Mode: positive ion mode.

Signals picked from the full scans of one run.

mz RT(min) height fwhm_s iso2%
623.423 13.62 9.2e1 8 -
770.475 13.62 9.2e1 15 -
849.461 13.62 9.2e1 5 -
184.984 13.62 8.7e1 28 -
789.474 13.62 7.5e1 6 -
873.480 13.62 6.1e1 10 -
383.251 13.62 5.0e1 7 -
858.957 13.62 4.9e1 8 -
283.064 13.62 4.8e1 3 -
705.413 13.62 1.5e2 16 -
864.484 13.62 1.3e2 9 -
788.485 13.62 1.0e2 6 -
771.484 13.62 1.0e2 14 -
860.459 13.62 9.8e1 6 -
881.438 13.62 9.3e1 5 -
804.490 13.62 8.9e1 5 -
733.377 13.62 8.1e1 8 -
545.380 13.62 8.1e1 6 -
926.565 13.62 6.9e1 17 -
699.416 13.62 6.1e1 9 -
430.201 13.62 5.3e1 11 -
742.345 13.62 5.3e1 4 -
798.498 13.62 5.2e1 3 -
845.499 13.63 2.0e2 11 -
842.517 13.63 1.7e2 17 -
641.430 13.63 1.6e2 5 -
769.481 13.63 1.4e2 15 -
441.198 13.63 1.2e2 9 -
865.473 13.63 1.1e2 11 -
663.424 13.63 8.9e1 8 -
888.431 13.63 6.0e1 15 -
867.965 13.63 6.0e1 4 -
785.912 13.63 5.2e1 9 -
641.436 13.64 2.0e2 15 -
871.553 13.64 1.7e2 20 -
631.397 13.64 1.2e2 29 -
723.381 13.65 9.6e1 14 -
689.414 13.65 9.5e1 5 -
807.471 13.65 8.8e1 10 -
804.478 13.65 8.5e1 11 -
832.471 13.65 6.8e1 8 -
630.434 13.65 6.2e1 7 -
837.430 13.65 5.3e1 8 -
140.994 13.65 5.2e1 6 -
859.480 13.66 1.6e2 18 -
775.424 13.66 9.1e1 8 -
777.412 13.66 8.4e1 6 -
673.457 13.66 7.9e1 4 -
851.452 13.66 7.8e1 3 -
442.202 13.66 6.8e1 8 -
441.703 13.66 6.5e1 16 -
475.300 13.66 5.6e1 11 -
186.978 13.66 5.0e1 11 -
786.456 13.67 1.3e2 8 -
694.419 13.67 1.2e2 16 -
849.473 13.67 1.2e2 8 -
649.362 13.67 1.0e2 6 -
883.456 13.67 8.8e1 3 -
897.423 13.67 8.7e1 3 -
781.390 13.67 6.5e1 7 -
621.262 13.67 6.5e1 11 -
544.371 13.67 6.5e1 10 -
995.360 13.67 6.4e1 3 -
879.452 13.67 1.0e2 6 -
688.286 13.67 5.7e1 7 -
447.273 13.67 5.6e1 4 -
732.367 13.68 8.0e1 4 -
138.976 13.68 8.0e1 12 -
874.444 13.68 7.5e1 3 -
881.430 13.68 6.5e1 5 -
826.497 13.68 5.9e1 5 -
439.207 13.68 5.7e1 7 -
281.262 13.68 5.6e1 18 -
283.060 13.68 5.5e1 9 -
742.332 13.68 5.3e1 5 -
742.455 13.68 5.1e1 3 -
633.403 13.69 1.1e2 3 -
788.344 13.69 1.0e2 4 48
561.381 13.69 9.0e1 8 -
787.907 13.69 7.7e1 16 -
623.280 13.69 7.2e1 7 -
511.284 13.69 4.8e1 6 -
724.451 13.70 2.1e2 18 -
749.336 13.70 1.2e2 7 -
817.418 13.70 1.2e2 3 -
631.387 13.70 1.2e2 5 -
711.444 13.70 9.9e1 16 -
533.361 13.70 8.8e1 12 -
561.375 13.70 8.1e1 9 -
854.528 13.70 7.3e1 3 -
850.466 13.70 7.1e1 10 -
177.055 13.70 5.9e1 3 -
765.391 13.70 5.7e1 4 -
826.510 13.70 4.9e1 4 -
717.406 13.71 1.6e2 19 -
441.201 13.71 1.3e2 16 -
663.436 13.71 5.9e1 5 -
706.413 13.71 5.9e1 5 -
797.344 13.72 9.3e1 10 -
719.289 13.72 5.9e1 7 -
